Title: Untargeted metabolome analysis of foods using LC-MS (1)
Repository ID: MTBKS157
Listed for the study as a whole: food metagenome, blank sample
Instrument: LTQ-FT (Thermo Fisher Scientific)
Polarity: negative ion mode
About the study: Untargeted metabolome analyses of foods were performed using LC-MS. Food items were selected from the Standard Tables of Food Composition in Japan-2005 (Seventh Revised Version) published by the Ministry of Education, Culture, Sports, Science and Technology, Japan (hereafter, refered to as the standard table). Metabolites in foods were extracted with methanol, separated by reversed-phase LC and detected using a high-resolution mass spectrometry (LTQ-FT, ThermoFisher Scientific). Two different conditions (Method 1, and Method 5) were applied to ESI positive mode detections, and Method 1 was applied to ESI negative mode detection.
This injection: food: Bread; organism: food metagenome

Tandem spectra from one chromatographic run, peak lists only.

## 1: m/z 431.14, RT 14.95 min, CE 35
| mass | rel. int. |
| ----- | ----- |
| 142.86 | 39 |
| 161.05 | 713 |
| 179.01 | 305 |
| 251.08 | 58 |
| 280.57 | 121 |
| 281.21 | 112 |
| 305.26 | 31 |
| 311.12 | 106 |
| 323.18 | 37 |
| 333.09 | 35 |
| 340.98 | 999 |
| 385.03 | 41 |
| 395.07 | 70 |
| 412.88 | 41 |

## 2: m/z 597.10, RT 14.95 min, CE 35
| mass | rel. int. |
| ----- | ----- |
| 237.25 | 47 |
| 254.11 | 52 |
| 306.15 | 41 |
| 369.83 | 47 |
| 398.95 | 196 |
| 422.88 | 75 |
| 441.14 | 130 |
| 477.08 | 45 |
| 483.21 | 57 |
| 501.12 | 124 |
| 506.07 | 63 |
| 506.93 | 52 |
| 522.76 | 56 |
| 539.19 | 53 |
| 557.75 | 65 |
| 559.16 | 147 |
| 560.21 | 72 |
| 561.09 | 999 |

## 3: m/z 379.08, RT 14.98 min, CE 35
| mass | rel. int. |
| ----- | ----- |
| 112.92 | 32 |
| 142.92 | 44 |
| 160.97 | 999 |
| 161.99 | 98 |
| 178.96 | 436 |
| 180.10 | 58 |
| 221.00 | 86 |
| 262.82 | 108 |
| 280.87 | 202 |
| 282.01 | 56 |
| 311.07 | 31 |
| 321.23 | 34 |
| 341.03 | 470 |
| 342.04 | 120 |
| 343.22 | 66 |

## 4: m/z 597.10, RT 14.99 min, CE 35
| mass | rel. int. |
| ----- | ----- |
| 253.06 | 141 |
| 365.40 | 84 |
| 398.80 | 310 |
| 441.34 | 267 |
| 463.22 | 98 |
| 477.17 | 163 |
| 479.78 | 96 |
| 480.58 | 107 |
| 484.51 | 84 |
| 490.90 | 105 |
| 499.21 | 79 |
| 504.38 | 83 |
| 533.24 | 164 |
| 550.66 | 369 |
| 559.03 | 170 |
| 560.94 | 999 |
| 561.61 | 85 |
| 577.38 | 135 |

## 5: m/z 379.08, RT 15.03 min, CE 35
| mass | rel. int. |
| ----- | ----- |
| 112.98 | 34 |
| 143.00 | 46 |
| 160.92 | 999 |
| 161.94 | 75 |
| 163.02 | 48 |
| 178.95 | 459 |
| 180.08 | 62 |
| 221.02 | 64 |
| 262.92 | 118 |
| 263.81 | 31 |
| 281.01 | 183 |
| 282.07 | 35 |
| 341.00 | 464 |
| 342.12 | 130 |
| 343.24 | 45 |
| 360.74 | 36 |

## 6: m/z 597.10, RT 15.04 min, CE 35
| mass | rel. int. |
| ----- | ----- |
| 254.04 | 83 |
| 367.14 | 94 |
| 382.91 | 185 |
| 403.12 | 118 |
| 405.08 | 198 |
| 416.92 | 97 |
| 441.25 | 77 |
| 461.08 | 62 |
| 478.67 | 136 |
| 481.07 | 159 |
| 491.06 | 176 |
| 499.80 | 74 |
| 500.89 | 118 |
| 506.54 | 280 |
| 534.92 | 150 |
| 550.82 | 180 |
| 558.87 | 173 |
| 561.25 | 999 |

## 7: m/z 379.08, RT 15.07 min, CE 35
| mass | rel. int. |
| ----- | ----- |
| 142.99 | 82 |
| 160.94 | 999 |
| 162.04 | 127 |
| 163.08 | 34 |
| 179.06 | 495 |
| 180.06 | 49 |
| 221.07 | 89 |
| 262.81 | 125 |
| 280.84 | 256 |
| 281.89 | 59 |
| 341.05 | 343 |
| 342.15 | 76 |
| 343.18 | 85 |

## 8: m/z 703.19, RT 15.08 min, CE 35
| mass | rel. int. |
| ----- | ----- |
| 280.98 | 97 |
| 340.83 | 456 |
| 360.95 | 87 |
| 383.38 | 132 |
| 424.97 | 154 |
| 442.98 | 141 |
| 502.71 | 246 |
| 503.47 | 131 |
| 545.31 | 417 |
| 546.22 | 136 |
| 547.37 | 224 |
| 587.05 | 258 |
| 588.23 | 189 |
| 589.24 | 102 |
| 605.04 | 88 |
| 665.22 | 999 |
| 666.36 | 412 |
| 667.25 | 202 |

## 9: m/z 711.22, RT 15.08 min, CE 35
| mass | rel. int. |
| ----- | ----- |
| 369.10 | 248 |
| 425.22 | 48 |
| 458.85 | 98 |
| 501.00 | 97 |
| 503.08 | 58 |
| 512.94 | 69 |
| 545.50 | 80 |
| 569.14 | 49 |
| 583.06 | 41 |
| 595.85 | 50 |
| 621.12 | 203 |
| 665.09 | 999 |
| 673.07 | 71 |
| 674.98 | 183 |
| 690.88 | 42 |

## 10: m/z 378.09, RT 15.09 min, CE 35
| mass | rel. int. |
| ----- | ----- |
| 144.02 | 60 |
| 160.92 | 999 |
| 162.07 | 585 |
| 178.94 | 522 |
| 180.01 | 410 |
| 215.91 | 42 |
| 221.09 | 165 |
| 222.14 | 81 |
| 262.14 | 65 |
| 264.12 | 261 |
| 278.13 | 61 |
| 280.93 | 280 |
| 281.83 | 219 |
| 306.17 | 50 |
| 334.25 | 119 |
| 341.10 | 98 |
| 342.02 | 626 |
| 360.13 | 56 |

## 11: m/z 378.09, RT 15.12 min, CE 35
| mass | rel. int. |
| ----- | ----- |
| 142.94 | 36 |
| 160.93 | 999 |
| 161.99 | 478 |
| 178.95 | 598 |
| 179.90 | 141 |
| 220.93 | 46 |
| 244.15 | 65 |
| 261.98 | 40 |
| 264.00 | 90 |
| 272.18 | 61 |
| 278.01 | 35 |
| 280.74 | 279 |
| 282.17 | 88 |
| 320.93 | 36 |
| 341.12 | 480 |
| 342.13 | 480 |
| 359.95 | 40 |

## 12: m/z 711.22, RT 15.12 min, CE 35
| mass | rel. int. |
| ----- | ----- |
| 341.19 | 59 |
| 369.06 | 271 |
| 393.38 | 82 |
| 443.05 | 74 |
| 500.46 | 178 |
| 503.12 | 107 |
| 521.12 | 71 |
| 592.97 | 37 |
| 621.02 | 325 |
| 651.09 | 77 |
| 665.00 | 999 |
| 675.21 | 101 |
